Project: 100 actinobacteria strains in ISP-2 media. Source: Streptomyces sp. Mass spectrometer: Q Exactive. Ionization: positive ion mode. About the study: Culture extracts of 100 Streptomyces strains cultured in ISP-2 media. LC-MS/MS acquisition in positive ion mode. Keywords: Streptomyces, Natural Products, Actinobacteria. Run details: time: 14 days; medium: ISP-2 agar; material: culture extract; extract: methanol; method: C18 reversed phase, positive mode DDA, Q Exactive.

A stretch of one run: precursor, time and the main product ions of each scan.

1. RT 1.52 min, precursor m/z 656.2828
strong (>30%): 656.283 556.267
medium (5-30%): 638.273 557.269 620.264 639.274
weak (<5%): 621.264

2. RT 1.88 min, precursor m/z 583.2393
strong (>30%): 308.091 290.081 389.149
medium (5-30%): 187.108 361.154 177.087 407.160 193.064 159.113 494.191 280.096 274.140 379.164 276.156
weak (<5%): 309.094 291.084 390.152 258.145

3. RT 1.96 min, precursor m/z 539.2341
strong (>30%): 293.113 265.118 247.129 136.076
medium (5-30%): 294.117 134.045 202.086 266.122
weak (<5%): 215.139 197.128 244.093 225.123

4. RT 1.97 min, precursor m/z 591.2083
strong (>30%): 448.187
medium (5-30%): 476.182 402.181 449.190 500.181 431.160 517.208 518.190 472.186 545.203 546.185 499.198 528.175
weak (<5%): 387.170 477.185 471.203 504.177

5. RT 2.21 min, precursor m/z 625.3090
strong (>30%): 625.313
medium (5-30%): 525.337 607.304
weak (<5%): 425.237 508.271 562.281 423.222 581.326 325.221 590.277 589.293 481.223 526.339 552.260 323.205 225.121 525.299 509.254 106.063 579.309 223.105 608.305 441.232 491.244 323.121 116.071 407.226 563.283 197.129

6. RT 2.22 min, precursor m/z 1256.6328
strong (>30%): 603.372
medium (5-30%): 385.245 419.250 604.375 654.266 503.354 656.281 201.124 219.134
weak (<5%): 267.134

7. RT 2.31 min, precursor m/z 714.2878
strong (>30%): 714.289 614.273 214.155
medium (5-30%): 554.167 566.263 696.278 472.162 615.276 596.261 645.272 414.156 646.275 397.153 424.153 212.103
weak (<5%): 215.159 299.068 298.085 379.142 496.162 463.164 314.063 217.063 352.132 364.132 340.132 481.175 456.167 697.278 381.159 465.180 342.148 215.048 526.172 548.254 116.071

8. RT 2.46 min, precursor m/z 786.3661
strong (>30%): 476.181 308.091 389.149 407.160 494.192 290.081 177.087 187.108
medium (5-30%): 363.188 361.154 575.250 274.140 256.129 477.185 159.113 345.177 445.193 379.165 387.188 390.153 408.162 462.256 276.156 227.103 309.094 458.171
weak (<5%): 268.166 495.193 576.252 373.208 651.403 547.254 355.198 280.096

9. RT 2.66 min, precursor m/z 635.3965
strong (>30%): 301.176
medium (5-30%): 283.165 159.077 302.180 318.202 257.186 201.123
weak (<5%): 216.098 239.175 115.087

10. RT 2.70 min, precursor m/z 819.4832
strong (>30%): 201.123 401.240 819.483 301.140 719.467 519.351 419.251 283.129
medium (5-30%): 319.234 601.356 619.367 720.469 483.246 219.134 183.113 402.244 177.076 166.086 520.353 284.124 701.376 501.257 319.141 165.102
weak (<5%): 537.267 260.125 602.360 378.133 100.039 399.151 154.086 102.091 229.119 202.127 337.151 217.082

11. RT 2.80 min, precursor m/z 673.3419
strong (>30%): 445.193 316.150 229.118
medium (5-30%): 217.082 438.131 116.071 417.198 427.182 342.202 201.123 215.139 558.277 229.155 459.208 446.197 439.135 330.166 344.144 243.134 393.158 187.108 215.103 441.200 288.155 513.255 530.279 346.125 197.128 312.156 423.187 540.266 285.145 399.187 298.140 384.213 437.149

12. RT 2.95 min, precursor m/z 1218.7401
strong (>30%): 601.355 401.239
medium (5-30%): 201.123 602.358 166.086
weak (<5%): 301.139 283.129 183.113 402.243

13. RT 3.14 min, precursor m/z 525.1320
strong (>30%): 349.101
medium (5-30%): 350.104 525.132

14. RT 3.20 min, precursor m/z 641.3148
strong (>30%): 122.060
medium (5-30%): 393.141 363.192 319.129 317.186 244.093 365.146 269.150 237.087 231.171 411.151 336.156 383.157 209.092 345.181 243.109 318.145 492.209 291.134 261.119 301.118 510.220 204.102 482.225 475.182 175.071
weak (<5%): 316.151 474.199 132.102 447.187 388.151 105.066 123.063 232.097 364.195

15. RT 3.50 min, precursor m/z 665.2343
strong (>30%): 492.236 187.112 460.210 524.262
medium (5-30%): 159.117 493.240 474.225 410.157 442.200 172.088 506.252 219.138 525.264 461.214 159.081 188.115 398.158
weak (<5%): 432.216 169.101 554.182 386.089 604.215 199.112 464.241 147.080 572.191 540.166 324.050 475.229 160.120 452.204

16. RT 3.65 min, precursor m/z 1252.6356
strong (>30%): 371.193 488.272 389.203 470.261 258.109 452.251
medium (5-30%): 240.098 460.277 300.192 213.160 343.198 425.239 276.119 231.171 201.123 361.208 619.366 443.250 344.255 353.182 326.171 282.181 442.266 185.165 489.275 372.196 431.287
weak (<5%): 171.077 471.265 351.203 189.087 255.170 434.240 284.161 401.239 413.276

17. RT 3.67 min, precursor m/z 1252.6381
strong (>30%): 371.193 488.272 389.203 470.261 258.109
medium (5-30%): 452.250 240.098 460.277 300.192 213.160 343.198 425.239 231.170 361.209 443.250 276.119 344.255 353.182 619.366 201.123 282.181 442.266 326.171 372.196 185.165 434.240 489.274 171.077 431.287
weak (<5%): 471.263 255.171 189.087 583.345 351.203 413.276 383.229

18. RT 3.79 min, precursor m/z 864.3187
strong (>30%): 771.277 554.218 522.192 803.304 609.224
medium (5-30%): 641.251 753.268 772.284 864.320 488.205 615.235 804.306 785.290 523.195 565.234 547.223 597.262 555.221 272.074 187.112 552.202 642.250 702.265 336.087
weak (<5%): 832.295 556.232 579.250 468.182 107.085 610.226 520.177 539.217 354.768 564.203 571.246 737.279

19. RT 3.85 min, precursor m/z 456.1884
strong (>30%): 456.188 322.130
medium (5-30%): 323.133

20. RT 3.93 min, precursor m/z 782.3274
strong (>30%): 447.122 421.107 465.133
medium (5-30%): 378.101 159.113 187.108 448.126 396.111 368.116 171.081 564.202
weak (<5%): 422.110 166.086 286.144 265.155 350.106

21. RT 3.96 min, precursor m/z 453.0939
strong (>30%): 322.036
medium (5-30%): 364.046 323.039

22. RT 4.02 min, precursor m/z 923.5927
strong (>30%): 584.377
medium (5-30%): 242.150 355.234 548.356 129.102 483.329 585.380 566.367 327.239 242.186 313.224 414.271 693.430 522.341 792.498 923.594
weak (<5%): 171.113 194.129 343.198 209.128 556.382 230.150 181.134 540.351 675.418

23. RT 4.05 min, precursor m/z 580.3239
strong (>30%): 438.228 187.112 420.217 159.117
medium (5-30%): 439.231 107.086 172.088 388.191 302.138 421.220 314.138 161.133 330.134 133.101 378.206 282.113 376.175 131.086 405.064 452.243 185.060 188.115 149.096 159.081 406.201 217.086 145.101
weak (<5%): 169.101 105.070 332.150 151.076 470.253 246.112 119.085 258.043 389.196

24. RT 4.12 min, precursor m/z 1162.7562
strong (>30%): 1162.758 240.207 1100.757
medium (5-30%): 1144.746 1082.743 1101.757 712.476
weak (<5%): 268.202 1145.751 694.467 1088.722 730.487 390.312 1126.739 1064.744 656.449 312.093 187.112 288.229 209.165 125.033 786.462 318.328 334.165 365.849 715.591 114.132 153.956 188.876 192.781 145.861 111.958

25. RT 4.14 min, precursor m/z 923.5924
strong (>30%): 923.593 464.287 436.292 339.203 792.498 569.366 359.266 211.108 565.335 129.102 460.313
medium (5-30%): 351.203 230.150 438.271 774.488 321.192 355.234 242.150 465.290 793.501 675.420 551.355 280.166 420.261 905.584 570.369 327.239 693.429 566.337 419.265 329.219 183.113 306.181
weak (<5%): 181.097 437.295 461.317

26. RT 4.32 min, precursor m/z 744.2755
strong (>30%): 522.192 554.219 651.235 683.261
medium (5-30%): 523.196 700.513 652.239 488.204 639.272 615.235 555.222 684.263 744.275 504.181 539.221 474.155 336.087 603.197 189.127
weak (<5%): 415.106 583.208 540.201 187.112 161.132 159.117 682.498 712.250 290.998 596.225 607.240

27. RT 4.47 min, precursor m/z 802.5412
strong (>30%): 802.542
medium (5-30%): 714.527 784.531 696.516 722.532 715.531 268.239 254.223 390.348 785.533
weak (<5%): 237.196 656.485 376.332 704.518 198.185 723.536 758.553 700.510 416.366 678.505 740.541 697.521 255.207 682.500 783.514 664.494 638.476 642.472 598.452 391.352 655.470 107.086 269.242 159.117 359.308 561.820

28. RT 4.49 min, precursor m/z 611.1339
strong (>30%): 435.101 332.074
medium (5-30%): 436.104 333.079 389.096 378.080
weak (<5%): 611.133 334.090 314.064

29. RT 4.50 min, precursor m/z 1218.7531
strong (>30%): 1218.750 1174.760 1156.747
medium (5-30%): 1200.736 1175.762 1138.739 1094.749 342.291 1112.753 1182.722 1157.749 1173.774 1113.755 1076.733 1201.732 768.466 360.302 668.449 1120.724 706.462
weak (<5%): 742.488 694.421 775.586 1114.740 238.191 650.438 632.420 651.458 635.789 643.714 289.867 222.196 131.937 161.087 289.883 287.809

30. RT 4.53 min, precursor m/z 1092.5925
strong (>30%): 371.193 383.229 470.261 282.181 300.192 452.251 488.272 565.334 284.161 205.097 583.345 258.109 389.203 401.240 270.145
medium (5-30%): 213.160 413.276 395.267 240.098 425.240 201.123 215.139 684.394 666.382 496.314 817.483 478.303 870.494 605.330 353.181 482.298 266.150 601.354 514.323 704.400 460.277

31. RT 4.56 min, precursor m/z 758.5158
strong (>30%): 714.527
medium (5-30%): 696.516 715.530 656.485 697.520 678.505
weak (<5%): 268.238 390.348 237.196

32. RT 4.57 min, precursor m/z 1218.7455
strong (>30%): 1218.748 1174.759 1156.747 1200.739
medium (5-30%): 1138.739 1182.734 1175.772 1112.764 1114.740 342.292 1094.745 238.192 1120.706 1157.750 768.466 1201.736 1164.721 750.456
weak (<5%): 360.304 1102.715 742.489 706.466 732.443 990.751 1095.746 1128.135 786.485 879.534 593.733 672.074 286.751 220.182 141.922 185.134 274.274 293.946

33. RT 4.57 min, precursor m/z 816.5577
strong (>30%): 816.559
medium (5-30%): 736.547 798.548 696.516 268.238 656.485
weak (<5%): 714.527 390.348 737.551 678.505 237.196 799.552 718.537 198.185 697.520 754.558 657.488 715.531 359.306 679.509 320.295 255.207 638.476 719.539 319.154 780.536 163.148

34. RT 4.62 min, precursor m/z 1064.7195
strong (>30%): 1064.721
medium (5-30%): 1046.710
weak (<5%): 730.523 268.239 712.511 1047.716 656.484 390.348 1028.695 694.502 198.186 713.516 237.196 731.527

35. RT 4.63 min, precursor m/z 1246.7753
strong (>30%): 1246.778 1202.789
medium (5-30%): 1203.793 1184.779 1228.768 1210.756 1229.776 1142.764 1166.767 1185.783
weak (<5%): 198.160 1170.763

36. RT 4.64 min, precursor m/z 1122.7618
strong (>30%): 1122.763
medium (5-30%): 1104.752
weak (<5%): 730.522 1105.756 712.510 656.484 268.238 390.348 1086.739 713.514 198.185 339.218 731.526

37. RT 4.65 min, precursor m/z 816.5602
strong (>30%): 816.559 268.239
medium (5-30%): 390.348 696.515 736.548 798.551 714.526 737.551
weak (<5%): 697.521 656.481 198.185 678.507 718.538 237.197 269.242 391.351 799.552 772.531 740.540 715.533 679.509 754.563 359.307 657.489 258.109 513.387 764.475 145.101 798.494 748.010 753.356

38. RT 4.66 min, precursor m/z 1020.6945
strong (>30%): 1020.695
medium (5-30%): 1002.685
weak (<5%): 730.522 268.238 712.512 656.485 1003.688 390.348 237.196 984.669 198.185 731.525

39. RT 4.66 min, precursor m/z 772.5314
strong (>30%): 696.516
medium (5-30%): 697.520 678.506 679.509
weak (<5%): 268.238 660.496 390.348

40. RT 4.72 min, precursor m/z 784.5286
strong (>30%): 784.532
medium (5-30%): 766.522 696.517
weak (<5%): 678.506 268.238 748.511 390.348 767.525 697.520 237.196 198.185 698.492 740.503 679.509 749.514 254.223 255.206 359.307 391.352 660.496 656.484 320.295 163.148 305.139
